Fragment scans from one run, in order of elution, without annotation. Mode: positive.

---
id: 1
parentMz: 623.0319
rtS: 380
ions:
- [289.9304, 8]
- [331.9440, 13]
- [351.9511, 8]
- [393.9636, 23]
- [413.9710, 15]
- [415.9659, 15]
- [455.9834, 19]
- [457.9793, 7]
- [475.9893, 24]
- [477.9853, 38]
- [540.0037, 100]
- [541.0070, 10]
- [558.0146, 32]
- [623.0319, 91]

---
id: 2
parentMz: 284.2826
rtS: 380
ions:
- [83.0558, 4]
- [88.0450, 17]
- [97.0723, 4]
- [102.0618, 10]
- [113.0352, 4]
- [116.0804, 6]
- [135.0965, 4]
- [284.2814, 100]

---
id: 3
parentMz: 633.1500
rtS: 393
ions:
- [223.0463, 14]
- [225.0363, 8]
- [284.9948, 6]
- [286.0002, 9]
- [286.9915, 5]
- [299.0492, 12]
- [300.0554, 6]
- [301.0482, 7]
- [355.0588, 9]
- [356.0663, 7]
- [357.0593, 24]
- [358.0635, 8]
- [359.0223, 6]
- [633.1492, 100]

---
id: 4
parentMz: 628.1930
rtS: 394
ions:
- [223.0467, 58]
- [224.0492, 14]
- [225.0256, 27]
- [284.9967, 42]
- [285.9985, 12]
- [299.0504, 67]
- [300.0491, 12]
- [355.0613, 100]
- [356.0617, 35]
- [357.0572, 20]
- [359.0191, 31]
- [360.0227, 12]
- [371.0918, 17]
- [625.0374, 12]

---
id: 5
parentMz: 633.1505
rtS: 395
ions:
- [223.0482, 15]
- [224.0475, 9]
- [225.0298, 10]
- [225.0434, 10]
- [284.9978, 8]
- [285.9966, 9]
- [286.9963, 12]
- [299.0550, 8]
- [301.0491, 9]
- [355.0602, 14]
- [356.0619, 20]
- [357.0600, 35]
- [358.0600, 9]
- [633.1489, 100]

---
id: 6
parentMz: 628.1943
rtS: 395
ions:
- [223.0481, 51]
- [224.0473, 12]
- [225.0278, 25]
- [266.9842, 14]
- [281.0374, 11]
- [284.9972, 46]
- [285.9949, 10]
- [299.0504, 45]
- [300.0492, 14]
- [355.0616, 100]
- [356.0636, 31]
- [357.0597, 16]
- [359.0173, 29]
- [371.0907, 17]

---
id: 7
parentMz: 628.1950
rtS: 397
ions:
- [167.0340, 13]
- [223.0464, 44]
- [225.0279, 36]
- [266.9862, 19]
- [284.9973, 65]
- [285.9989, 19]
- [299.0521, 50]
- [300.0531, 15]
- [355.0613, 100]
- [356.0628, 52]
- [357.0582, 22]
- [359.0217, 30]
- [371.0931, 14]
- [625.0379, 27]

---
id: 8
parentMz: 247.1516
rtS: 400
ions:
- [70.0319, 4]
- [83.0289, 6]
- [107.0321, 8]
- [120.0539, 10]
- [121.0569, 3]
- [124.0609, 100]
- [125.0647, 3]
- [148.0642, 21]
- [149.0656, 2]
- [153.0428, 3]
- [154.0498, 12]
- [155.0546, 4]
- [165.0926, 9]
- [189.0943, 2]

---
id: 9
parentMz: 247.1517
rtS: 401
ions:
- [66.0011, 2]
- [83.0286, 3]
- [98.0318, 3]
- [107.0309, 4]
- [120.0546, 10]
- [124.0609, 100]
- [125.0647, 6]
- [148.0636, 16]
- [153.0411, 4]
- [154.0513, 10]
- [165.0914, 6]
- [172.0910, 4]
- [189.0935, 3]
- [217.1123, 2]

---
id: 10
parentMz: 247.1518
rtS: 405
ions:
- [70.0312, 4]
- [98.0304, 4]
- [107.0316, 8]
- [120.0552, 17]
- [124.0610, 100]
- [125.0653, 6]
- [148.0631, 38]
- [149.0660, 3]
- [153.0401, 3]
- [154.0520, 8]
- [165.0924, 15]
- [172.0914, 5]
- [189.0958, 3]

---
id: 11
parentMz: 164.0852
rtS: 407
ions:
- [79.0225, 12]
- [95.0201, 5]
- [103.0258, 25]
- [105.0411, 100]
- [107.0333, 8]
- [120.0297, 5]
- [124.0599, 15]

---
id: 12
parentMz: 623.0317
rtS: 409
ions:
- [289.9307, 8]
- [331.9448, 14]
- [351.9520, 11]
- [393.9633, 27]
- [413.9704, 13]
- [415.9659, 13]
- [455.9823, 19]
- [457.9805, 7]
- [475.9896, 23]
- [477.9859, 38]
- [540.0038, 100]
- [541.0070, 9]
- [558.0153, 32]
- [623.0315, 81]

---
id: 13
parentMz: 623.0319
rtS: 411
ions:
- [289.9312, 7]
- [331.9435, 12]
- [351.9513, 8]
- [393.9630, 21]
- [413.9702, 14]
- [415.9659, 13]
- [455.9825, 19]
- [457.9767, 6]
- [475.9891, 20]
- [477.9849, 38]
- [540.0037, 100]
- [541.0071, 9]
- [558.0153, 31]
- [623.0310, 83]

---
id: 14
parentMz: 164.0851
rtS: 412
ions:
- [79.0212, 20]
- [83.0296, 6]
- [103.0254, 34]
- [105.0415, 100]
- [124.0614, 8]
- [135.0682, 5]

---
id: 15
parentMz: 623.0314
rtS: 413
ions:
- [289.9308, 7]
- [331.9442, 13]
- [351.9508, 9]
- [393.9635, 23]
- [413.9702, 16]
- [415.9660, 16]
- [455.9822, 18]
- [457.9803, 7]
- [475.9893, 23]
- [477.9850, 40]
- [540.0037, 100]
- [541.0076, 9]
- [558.0155, 32]
- [623.0316, 84]

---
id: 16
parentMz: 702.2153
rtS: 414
ions:
- [194.9840, 23]
- [223.0463, 44]
- [225.0270, 21]
- [284.9989, 32]
- [299.0502, 55]
- [300.0515, 19]
- [341.0080, 14]
- [355.0614, 100]
- [356.0619, 33]
- [357.0588, 26]
- [359.0196, 49]
- [360.0218, 18]
- [371.0929, 19]
- [429.0838, 25]

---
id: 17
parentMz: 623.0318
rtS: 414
ions:
- [289.9318, 7]
- [331.9442, 14]
- [351.9510, 10]
- [393.9642, 25]
- [413.9709, 16]
- [415.9665, 14]
- [455.9830, 20]
- [457.9777, 7]
- [475.9895, 24]
- [477.9854, 39]
- [540.0040, 100]
- [541.0068, 10]
- [558.0151, 35]
- [623.0320, 87]

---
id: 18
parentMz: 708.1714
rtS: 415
ions:
- [224.0500, 6]
- [285.9952, 6]
- [299.2477, 6]
- [301.0505, 9]
- [355.0649, 10]
- [356.0623, 7]
- [357.0604, 19]
- [358.0602, 8]
- [361.0209, 6]
- [373.0895, 7]
- [523.4658, 15]
- [537.4840, 52]
- [538.4903, 17]
- [708.1708, 100]

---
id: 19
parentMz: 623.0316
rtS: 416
ions:
- [289.9320, 8]
- [331.9441, 13]
- [351.9507, 11]
- [393.9633, 25]
- [413.9713, 16]
- [415.9680, 14]
- [455.9817, 21]
- [457.9796, 6]
- [475.9897, 24]
- [477.9855, 42]
- [540.0040, 100]
- [541.0063, 9]
- [558.0156, 33]
- [623.0322, 82]

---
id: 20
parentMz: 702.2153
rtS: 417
ions:
- [194.9846, 21]
- [223.0466, 38]
- [225.0274, 20]
- [281.0392, 13]
- [284.9961, 30]
- [299.0501, 61]
- [300.0508, 15]
- [355.0605, 100]
- [356.0613, 39]
- [357.0571, 23]
- [359.0203, 42]
- [360.0219, 15]
- [371.0924, 16]
- [429.0822, 14]

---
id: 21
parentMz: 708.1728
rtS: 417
ions:
- [73.0142, 8]
- [137.1081, 7]
- [223.0483, 9]
- [302.0491, 7]
- [355.0607, 10]
- [356.0630, 9]
- [357.0588, 13]
- [358.0559, 8]
- [361.0218, 9]
- [523.4715, 16]
- [535.4659, 8]
- [537.4859, 54]
- [538.4860, 22]
- [708.1711, 100]

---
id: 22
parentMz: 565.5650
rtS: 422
ions:
- [281.2833, 18]
- [282.2672, 83]
- [283.2688, 27]
- [284.2812, 5]
- [299.2939, 20]
- [300.2993, 5]
- [309.3146, 17]
- [310.2997, 100]
- [311.3031, 23]
- [312.3125, 2]
- [327.3257, 19]
- [328.3295, 4]
- [547.5566, 3]
- [565.5651, 2]

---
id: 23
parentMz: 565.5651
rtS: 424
ions:
- [281.2830, 20]
- [282.2665, 100]
- [283.2686, 21]
- [284.2812, 2]
- [299.2939, 17]
- [300.2956, 5]
- [309.3152, 21]
- [310.2995, 89]
- [311.3019, 27]
- [327.3274, 14]
- [328.3287, 5]
- [565.5649, 5]

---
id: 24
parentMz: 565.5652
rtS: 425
ions:
- [281.2821, 15]
- [282.2663, 100]
- [283.2699, 21]
- [284.2780, 3]
- [299.2941, 19]
- [300.2966, 2]
- [309.3154, 18]
- [310.2991, 87]
- [311.3023, 22]
- [312.3074, 3]
- [327.3268, 17]
- [328.3282, 6]
- [565.5636, 3]

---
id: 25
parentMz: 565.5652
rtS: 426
ions:
- [281.2823, 23]
- [282.2663, 100]
- [283.2688, 22]
- [284.2790, 4]
- [299.2933, 18]
- [300.2983, 4]
- [309.3152, 13]
- [310.2988, 99]
- [311.3040, 25]
- [312.3121, 4]
- [327.3257, 19]
- [328.3278, 3]
- [565.5598, 6]

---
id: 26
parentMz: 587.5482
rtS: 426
ions:
- [107.0559, 1]
- [310.3069, 2]
- [413.9743, 1]
- [437.1946, 2]
- [455.9801, 2]
- [475.9766, 1]
- [494.0005, 2]
- [495.9875, 2]
- [558.0132, 14]
- [559.0229, 2]
- [584.3320, 1]
- [585.4280, 6]
- [586.0471, 3]
- [587.5481, 100]

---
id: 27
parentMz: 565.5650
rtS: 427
ions:
- [281.2830, 20]
- [282.2667, 100]
- [283.2684, 18]
- [284.2769, 3]
- [299.2940, 21]
- [300.3006, 6]
- [309.3148, 16]
- [310.2997, 90]
- [311.3029, 19]
- [312.3105, 3]
- [327.3253, 18]
- [328.3272, 3]
- [565.5593, 5]

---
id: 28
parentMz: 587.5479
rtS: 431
ions:
- [393.9628, 1]
- [475.1855, 1]
- [475.9971, 2]
- [558.0187, 5]
- [585.4814, 1]
- [586.0452, 2]
- [587.5480, 100]

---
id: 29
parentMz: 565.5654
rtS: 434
ions:
- [281.2825, 16]
- [282.2667, 100]
- [283.2705, 22]
- [284.2749, 3]
- [299.2935, 17]
- [300.2977, 4]
- [309.3159, 17]
- [310.2998, 95]
- [311.3022, 26]
- [327.3267, 16]
- [328.3307, 5]
- [565.5630, 5]

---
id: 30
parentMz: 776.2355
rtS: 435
ions:
- [223.0463, 34]
- [225.0270, 16]
- [281.0376, 14]
- [284.9979, 27]
- [299.0503, 56]
- [300.0501, 15]
- [355.0615, 100]
- [356.0618, 43]
- [357.0603, 20]
- [359.0207, 47]
- [360.0166, 14]
- [361.0171, 11]
- [371.0935, 32]
- [429.0826, 20]

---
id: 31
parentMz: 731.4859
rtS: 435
ions:
- [194.9841, 100]
- [195.9894, 4]
- [196.9861, 2]
- [537.4852, 11]
- [538.4919, 9]
- [559.4661, 2]
- [687.4429, 3]
- [729.4895, 3]
- [731.4814, 11]

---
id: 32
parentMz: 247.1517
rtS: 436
ions:
- [83.0311, 5]
- [98.0326, 2]
- [103.0248, 4]
- [107.0325, 7]
- [120.0545, 11]
- [124.0614, 100]
- [125.0656, 9]
- [148.0646, 32]
- [149.0684, 2]
- [154.0516, 12]
- [165.0920, 9]
- [172.0929, 4]

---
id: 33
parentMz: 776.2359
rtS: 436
ions:
- [149.0217, 12]
- [223.0471, 34]
- [225.0267, 14]
- [281.0381, 12]
- [284.9973, 28]
- [299.0500, 51]
- [300.0513, 13]
- [355.0614, 100]
- [356.0628, 39]
- [357.0602, 19]
- [359.0201, 44]
- [360.0197, 11]
- [371.0920, 26]
- [429.0829, 20]

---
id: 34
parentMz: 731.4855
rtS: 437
ions:
- [123.0910, 3]
- [176.9704, 3]
- [194.9835, 100]
- [195.9899, 5]
- [196.9865, 4]
- [537.4879, 13]
- [538.4911, 6]
- [559.4656, 5]
- [560.4767, 2]
- [686.4427, 2]
- [687.4356, 3]
- [731.4882, 12]

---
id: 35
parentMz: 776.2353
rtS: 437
ions:
- [167.0338, 13]
- [223.0467, 27]
- [225.0260, 13]
- [281.0396, 16]
- [284.9971, 25]
- [299.0503, 53]
- [300.0518, 14]
- [341.0092, 14]
- [355.0611, 100]
- [356.0625, 35]
- [357.0578, 26]
- [359.0213, 44]
- [371.0917, 32]
- [429.0845, 21]

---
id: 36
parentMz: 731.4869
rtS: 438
ions:
- [95.0559, 2]
- [194.9842, 100]
- [195.9848, 4]
- [537.4853, 13]
- [538.4925, 5]
- [559.4716, 3]
- [687.4464, 2]
- [731.4871, 13]

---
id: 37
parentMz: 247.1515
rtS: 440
ions:
- [70.0321, 6]
- [83.0288, 5]
- [91.0233, 3]
- [98.0324, 3]
- [107.0328, 12]
- [120.0543, 14]
- [124.0606, 100]
- [125.0673, 6]
- [148.0641, 26]
- [153.0447, 3]
- [154.0507, 7]
- [165.0934, 9]
- [185.0651, 3]
- [189.0961, 4]

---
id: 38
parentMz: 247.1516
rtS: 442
ions:
- [70.0298, 3]
- [83.0277, 3]
- [98.0307, 3]
- [103.0274, 4]
- [107.0332, 9]
- [120.0542, 10]
- [124.0608, 100]
- [125.0642, 7]
- [148.0634, 24]
- [149.0659, 2]
- [154.0502, 11]
- [165.0939, 6]
- [189.0928, 2]

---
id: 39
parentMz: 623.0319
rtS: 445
ions:
- [289.9308, 7]
- [331.9446, 12]
- [351.9518, 9]
- [393.9628, 24]
- [413.9709, 15]
- [415.9666, 13]
- [455.9830, 21]
- [457.9790, 7]
- [475.9902, 24]
- [477.9849, 37]
- [540.0043, 100]
- [541.0065, 9]
- [558.0159, 30]
- [623.0328, 83]

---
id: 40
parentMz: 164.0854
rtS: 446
ions:
- [77.0055, 6]
- [79.0222, 8]
- [95.0183, 5]
- [103.0255, 25]
- [105.0416, 100]
- [124.0610, 12]
- [139.0924, 4]

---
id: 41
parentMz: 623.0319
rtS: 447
ions:
- [289.9315, 9]
- [331.9442, 11]
- [351.9498, 9]
- [393.9638, 25]
- [413.9700, 15]
- [415.9656, 13]
- [455.9825, 22]
- [457.9798, 7]
- [475.9894, 21]
- [477.9856, 38]
- [540.0038, 100]
- [541.0065, 9]
- [558.0150, 30]
- [623.0314, 85]

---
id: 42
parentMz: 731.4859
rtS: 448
ions:
- [176.9686, 3]
- [190.8806, 4]
- [194.9841, 100]
- [195.9875, 4]
- [489.2487, 2]
- [537.4849, 20]
- [538.4874, 9]
- [539.5029, 3]
- [559.4673, 8]
- [731.4872, 16]

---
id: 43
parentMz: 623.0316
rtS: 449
ions:
- [289.9311, 7]
- [331.9436, 13]
- [351.9508, 9]
- [393.9641, 25]
- [413.9700, 16]
- [415.9664, 14]
- [455.9825, 21]
- [457.9803, 8]
- [475.9898, 21]
- [477.9865, 42]
- [540.0040, 100]
- [541.0063, 9]
- [558.0137, 34]
- [623.0316, 89]

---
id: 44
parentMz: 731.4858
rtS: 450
ions:
- [176.9700, 5]
- [190.8803, 2]
- [194.9840, 100]
- [195.9855, 3]
- [196.9876, 3]
- [537.4868, 15]
- [538.4883, 6]
- [539.4942, 4]
- [559.4701, 4]
- [731.4792, 18]

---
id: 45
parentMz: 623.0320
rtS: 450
ions:
- [289.9304, 8]
- [331.9444, 13]
- [351.9510, 9]
- [393.9638, 25]
- [413.9700, 17]
- [415.9649, 15]
- [455.9832, 21]
- [457.9799, 6]
- [475.9897, 25]
- [477.9850, 39]
- [540.0037, 100]
- [541.0074, 9]
- [558.0150, 35]
- [623.0312, 82]

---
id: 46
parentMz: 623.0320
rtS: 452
ions:
- [289.9324, 8]
- [331.9439, 13]
- [351.9510, 10]
- [393.9632, 23]
- [413.9708, 15]
- [415.9658, 15]
- [455.9828, 23]
- [457.9789, 6]
- [475.9895, 22]
- [477.9853, 40]
- [540.0040, 100]
- [541.0060, 10]
- [558.0149, 32]
- [623.0313, 86]

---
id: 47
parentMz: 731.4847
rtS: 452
ions:
- [190.8816, 4]
- [194.9841, 100]
- [195.9857, 3]
- [196.9820, 2]
- [537.4893, 17]
- [538.4907, 9]
- [539.4896, 3]
- [559.4669, 5]
- [729.4686, 2]
- [731.4857, 19]

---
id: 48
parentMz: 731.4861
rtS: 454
ions:
- [95.0570, 2]
- [176.9744, 4]
- [194.9846, 100]
- [475.2335, 2]
- [535.4716, 3]
- [537.4857, 16]
- [538.4916, 6]
- [539.4908, 2]
- [559.4695, 3]
- [560.4628, 2]
- [577.4778, 2]
- [731.4867, 13]

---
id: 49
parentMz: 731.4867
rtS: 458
ions:
- [95.0545, 2]
- [176.9707, 3]
- [194.9839, 100]
- [195.9870, 3]
- [537.4832, 20]
- [538.4920, 6]
- [559.4675, 4]
- [728.0162, 2]
- [729.4600, 3]
- [731.4902, 11]

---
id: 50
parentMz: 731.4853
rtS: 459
ions:
- [190.8818, 2]
- [194.9839, 100]
- [195.9865, 3]
- [537.4849, 14]
- [538.4855, 3]
- [559.4686, 4]
- [560.4719, 2]
- [731.4844, 16]

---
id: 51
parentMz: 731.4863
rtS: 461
ions:
- [190.8830, 4]
- [194.9840, 100]
- [195.9864, 6]
- [537.4872, 16]
- [538.4924, 7]
- [539.4925, 4]
- [559.4821, 2]
- [560.4771, 2]
- [728.5226, 2]
- [729.4730, 2]
- [731.4835, 12]

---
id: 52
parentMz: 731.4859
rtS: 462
ions:
- [95.0555, 3]
- [123.0910, 2]
- [176.9704, 2]
- [194.9834, 100]
- [195.9873, 5]
- [537.4853, 19]
- [538.4884, 6]
- [539.4885, 3]
- [559.4636, 3]
- [729.4638, 2]
- [731.4844, 12]

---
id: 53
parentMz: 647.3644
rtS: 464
ions:
- [147.0968, 2]
- [347.1606, 2]
- [441.2871, 4]
- [647.3642, 100]

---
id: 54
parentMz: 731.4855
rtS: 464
ions:
- [176.9718, 5]
- [190.8799, 2]
- [194.9841, 100]
- [195.9878, 5]
- [196.9842, 3]
- [537.4882, 12]
- [538.4884, 10]
- [539.4863, 3]
- [559.4666, 6]
- [560.4728, 2]
- [607.3867, 2]
- [687.4432, 3]
- [728.6154, 2]
- [731.4815, 16]

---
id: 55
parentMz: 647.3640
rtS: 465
ions:
- [137.0347, 2]
- [347.1665, 3]
- [385.2245, 2]
- [441.2900, 3]
- [442.2900, 2]
- [645.5505, 2]
- [647.3647, 100]

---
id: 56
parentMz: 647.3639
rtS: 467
ions:
- [291.1031, 2]
- [347.1700, 3]
- [441.2909, 7]
- [591.4000, 3]
- [608.4212, 3]
- [645.3555, 2]
- [645.4434, 3]
- [647.3649, 100]

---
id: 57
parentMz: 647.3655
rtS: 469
ions:
- [107.9399, 3]
- [147.0915, 3]
- [291.1010, 7]
- [347.1705, 16]
- [403.2299, 4]
- [441.2885, 10]
- [474.3076, 5]
- [608.4151, 7]
- [609.4249, 3]
- [645.5102, 4]
- [647.3619, 100]

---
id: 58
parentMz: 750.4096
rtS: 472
ions:
- [198.9531, 4]
- [709.3826, 100]
- [710.3874, 51]
- [711.3821, 57]
- [712.3841, 18]
- [713.3889, 3]
- [747.3925, 2]

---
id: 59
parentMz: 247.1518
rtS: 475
ions:
- [70.0316, 3]
- [83.0288, 7]
- [98.0279, 3]
- [107.0317, 8]
- [120.0532, 10]
- [124.0609, 100]
- [125.0634, 6]
- [148.0630, 31]
- [149.0675, 3]
- [154.0497, 6]
- [165.0925, 12]
- [189.0952, 2]

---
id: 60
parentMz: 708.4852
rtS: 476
ions:
- [183.9838, 65]
- [184.9859, 5]
- [185.9777, 6]
- [224.0204, 6]
- [466.2556, 8]
- [474.3141, 4]
- [475.3236, 4]
- [523.4791, 3]
- [530.3788, 8]
- [537.4943, 13]
- [538.4904, 6]
- [579.4457, 4]
- [586.4424, 3]
- [708.4849, 100]

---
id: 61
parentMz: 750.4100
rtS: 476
ions:
- [198.9557, 6]
- [693.3575, 2]
- [709.3807, 100]
- [710.3845, 45]
- [711.3804, 55]
- [712.3829, 20]
- [713.3810, 5]

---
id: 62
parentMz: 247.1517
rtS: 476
ions:
- [66.0000, 2]
- [70.0313, 2]
- [83.0285, 3]
- [98.0299, 3]
- [107.0310, 10]
- [124.0606, 100]
- [125.0658, 6]
- [148.0638, 25]
- [154.0493, 4]
- [165.0912, 10]

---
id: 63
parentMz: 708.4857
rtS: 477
ions:
- [152.0099, 3]
- [162.0014, 6]
- [183.9839, 57]
- [184.9888, 4]
- [185.9847, 3]
- [224.0180, 4]
- [466.2527, 7]
- [495.2606, 4]
- [523.4685, 3]
- [530.3710, 4]
- [537.4867, 8]
- [665.3456, 5]
- [666.4788, 3]
- [708.4870, 100]

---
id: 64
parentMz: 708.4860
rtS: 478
ions:
- [152.0091, 2]
- [160.0209, 2]
- [162.0005, 4]
- [183.9839, 49]
- [184.9835, 4]
- [185.9848, 2]
- [201.9980, 2]
- [466.2563, 7]
- [467.2591, 3]
- [537.4833, 6]
- [538.4879, 2]
- [579.4431, 2]
- [620.4652, 2]
- [708.4863, 100]

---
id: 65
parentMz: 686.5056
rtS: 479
ions:
- [114.0080, 5]
- [114.9939, 4]
- [115.9895, 5]
- [130.0235, 36]
- [132.0260, 3]
- [156.0280, 4]
- [160.0206, 51]
- [162.0002, 100]
- [163.0051, 7]
- [164.0146, 4]
- [192.0485, 5]
- [202.0350, 28]
- [300.2538, 3]
- [519.2559, 4]

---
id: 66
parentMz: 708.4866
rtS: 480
ions:
- [130.0285, 3]
- [152.0091, 3]
- [162.0006, 2]
- [183.9845, 75]
- [184.9893, 2]
- [194.9832, 2]
- [224.0169, 3]
- [466.2548, 6]
- [467.2512, 2]
- [537.4854, 9]
- [538.4882, 3]
- [579.4363, 2]
- [665.3389, 2]
- [708.4864, 100]

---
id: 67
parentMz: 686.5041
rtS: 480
ions:
- [114.0094, 5]
- [130.0251, 53]
- [160.0207, 67]
- [161.0198, 7]
- [162.0002, 100]
- [163.0045, 10]
- [190.8825, 5]
- [192.0466, 6]
- [202.0340, 37]
- [357.2343, 5]
- [444.2744, 7]

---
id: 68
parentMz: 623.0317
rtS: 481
ions:
- [289.9313, 7]
- [331.9439, 12]
- [351.9507, 10]
- [353.9467, 6]
- [393.9630, 24]
- [413.9698, 16]
- [415.9667, 13]
- [455.9824, 22]
- [475.9897, 25]
- [477.9854, 37]
- [540.0038, 100]
- [541.0101, 8]
- [558.0157, 32]
- [623.0315, 80]

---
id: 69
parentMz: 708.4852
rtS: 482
ions:
- [152.0086, 3]
- [183.9837, 61]
- [184.9864, 4]
- [185.9807, 6]
- [196.9753, 2]
- [224.0253, 4]
- [466.2546, 8]
- [467.2595, 4]
- [537.4908, 5]
- [538.4873, 2]
- [621.4746, 3]
- [666.4692, 3]
- [705.4457, 2]
- [708.4863, 100]

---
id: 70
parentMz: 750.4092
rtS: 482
ions:
- [194.9847, 3]
- [198.9552, 8]
- [709.3822, 100]
- [710.3835, 43]
- [711.3806, 54]
- [712.3862, 21]
- [713.3776, 4]

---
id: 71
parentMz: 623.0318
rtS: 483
ions:
- [289.9318, 6]
- [331.9449, 9]
- [351.9512, 9]
- [393.9643, 21]
- [413.9718, 10]
- [415.9669, 11]
- [455.9838, 20]
- [457.9801, 6]
- [475.9892, 23]
- [477.9855, 37]
- [540.0040, 100]
- [541.0061, 9]
- [558.0146, 31]
- [623.0311, 90]

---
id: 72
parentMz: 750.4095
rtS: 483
ions:
- [198.9554, 8]
- [693.3512, 3]
- [709.3826, 100]
- [710.3845, 58]
- [711.3799, 59]
- [712.3819, 24]
- [713.3853, 5]
- [750.4041, 3]

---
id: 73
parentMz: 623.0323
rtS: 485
ions:
- [289.9299, 6]
- [331.9448, 11]
- [351.9518, 9]
- [393.9649, 23]
- [413.9696, 12]
- [415.9655, 15]
- [455.9833, 18]
- [457.9821, 7]
- [475.9886, 22]
- [477.9852, 34]
- [540.0037, 100]
- [541.0074, 10]
- [558.0135, 34]
- [623.0305, 90]

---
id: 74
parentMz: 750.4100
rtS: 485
ions:
- [194.9809, 3]
- [198.9542, 12]
- [693.3501, 2]
- [695.3641, 3]
- [709.3831, 100]
- [710.3835, 66]
- [711.3817, 63]
- [712.3837, 19]
- [713.3948, 4]

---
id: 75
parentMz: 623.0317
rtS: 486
ions:
- [289.9313, 8]
- [331.9431, 14]
- [351.9513, 10]
- [393.9623, 24]
- [413.9711, 17]
- [415.9677, 17]
- [455.9825, 21]
- [457.9783, 8]
- [475.9897, 25]
- [477.9851, 38]
- [540.0039, 100]
- [541.0061, 10]
- [558.0151, 33]
- [623.0316, 88]

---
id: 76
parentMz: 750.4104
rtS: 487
ions:
- [181.0621, 4]
- [198.9560, 17]
- [283.2495, 5]
- [489.2481, 4]
- [519.2530, 4]
- [693.3434, 4]
- [709.3834, 100]
- [710.3812, 57]
- [711.3806, 62]
- [712.3862, 16]
- [713.3936, 4]

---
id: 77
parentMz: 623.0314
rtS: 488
ions:
- [289.9322, 6]
- [291.9264, 6]
- [331.9441, 10]
- [351.9490, 8]
- [393.9631, 21]
- [413.9727, 15]
- [415.9670, 14]
- [455.9836, 18]
- [475.9898, 21]
- [477.9855, 33]
- [540.0037, 100]
- [541.0051, 7]
- [558.0153, 32]
- [623.0310, 90]

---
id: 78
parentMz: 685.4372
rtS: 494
ions:
- [683.4215, 1]
- [685.4372, 100]

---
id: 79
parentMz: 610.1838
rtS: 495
ions:
- [147.0411, 14]
- [167.0359, 17]
- [221.0674, 21]
- [239.0809, 45]
- [266.9821, 13]
- [284.9951, 52]
- [285.9953, 12]
- [299.0496, 23]
- [300.0489, 12]
- [355.0627, 100]
- [356.0592, 25]
- [357.0564, 22]
- [418.9881, 23]
- [419.9875, 10]

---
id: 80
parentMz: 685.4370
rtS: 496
ions:
- [685.4370, 100]

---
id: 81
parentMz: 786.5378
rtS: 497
ions:
- [105.0416, 64]
- [106.0450, 12]
- [122.0706, 74]
- [124.0611, 100]
- [125.0637, 10]
- [439.1985, 10]
- [495.2606, 56]
- [496.2650, 14]
- [551.3260, 66]
- [552.3307, 24]
- [607.3918, 67]
- [608.3965, 29]
- [663.4530, 66]
- [664.4589, 21]

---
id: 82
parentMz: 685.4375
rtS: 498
ions:
- [685.4370, 100]

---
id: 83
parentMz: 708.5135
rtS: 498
ions:
- [439.1962, 16]
- [440.2075, 4]
- [495.2627, 92]
- [496.2660, 32]
- [497.2762, 7]
- [551.3275, 100]
- [552.3312, 34]
- [553.3365, 9]
- [607.3896, 87]
- [608.3964, 33]
- [609.3927, 7]
- [663.4537, 60]
- [664.4571, 31]
- [665.4564, 6]

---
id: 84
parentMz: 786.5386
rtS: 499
ions:
- [105.0415, 65]
- [122.0699, 71]
- [123.0731, 7]
- [124.0609, 100]
- [439.1990, 8]
- [495.2621, 55]
- [496.2647, 22]
- [551.3269, 68]
- [552.3289, 25]
- [607.3891, 67]
- [608.3948, 31]
- [609.3907, 9]
- [663.4538, 51]
- [664.4548, 19]

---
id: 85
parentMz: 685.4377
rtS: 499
ions:
- [685.4374, 100]

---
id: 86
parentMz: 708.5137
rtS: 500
ions:
- [439.1991, 24]
- [440.2048, 5]
- [495.2647, 100]
- [496.2684, 27]
- [497.2728, 4]
- [551.3278, 100]
- [552.3307, 36]
- [553.3301, 5]
- [607.3901, 89]
- [608.3931, 42]
- [609.3963, 9]
- [663.4540, 64]
- [664.4567, 35]
- [665.4594, 8]

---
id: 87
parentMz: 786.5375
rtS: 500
ions:
- [105.0419, 74]
- [122.0706, 56]
- [124.0611, 100]
- [125.0634, 8]
- [439.1950, 9]
- [495.2643, 65]
- [496.2637, 22]
- [551.3278, 68]
- [552.3284, 29]
- [553.3364, 5]
- [607.3905, 71]
- [608.3931, 28]
- [663.4547, 48]
- [664.4579, 23]

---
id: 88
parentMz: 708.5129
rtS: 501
ions:
- [439.2001, 17]
- [440.2033, 4]
- [495.2630, 87]
- [496.2665, 21]
- [497.2629, 4]
- [551.3262, 100]
- [552.3305, 35]
- [553.3326, 7]
- [607.3906, 81]
- [608.3935, 41]
- [609.3964, 6]
- [663.4530, 55]
- [664.4579, 28]
- [665.4602, 6]

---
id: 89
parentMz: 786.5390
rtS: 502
ions:
- [105.0414, 62]
- [122.0700, 58]
- [124.0609, 100]
- [125.0631, 11]
- [439.2029, 11]
- [495.2628, 54]
- [496.2689, 18]
- [551.3275, 67]
- [552.3337, 25]
- [607.3896, 69]
- [608.3953, 29]
- [609.3940, 7]
- [663.4529, 38]
- [664.4587, 22]

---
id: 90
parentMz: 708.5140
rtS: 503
ions:
- [439.1976, 21]
- [440.2015, 7]
- [495.2620, 94]
- [496.2655, 33]
- [497.2710, 9]
- [551.3268, 100]
- [552.3303, 37]
- [553.3279, 5]
- [607.3889, 85]
- [608.3971, 35]
- [609.4038, 6]
- [663.4537, 53]
- [664.4591, 29]
- [665.4601, 7]

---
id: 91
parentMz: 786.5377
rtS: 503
ions:
- [105.0419, 47]
- [122.0704, 48]
- [124.0614, 100]
- [125.0631, 10]
- [439.1997, 9]
- [495.2630, 53]
- [496.2681, 17]
- [551.3269, 67]
- [552.3298, 23]
- [607.3905, 53]
- [608.3913, 23]
- [663.4548, 38]
- [664.4574, 24]
- [665.4595, 7]

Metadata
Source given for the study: Skin microbe isolates
Acquired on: impact HD
Run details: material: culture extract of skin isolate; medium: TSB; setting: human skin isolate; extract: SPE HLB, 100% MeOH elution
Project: Human Skin Microbiome Isolates
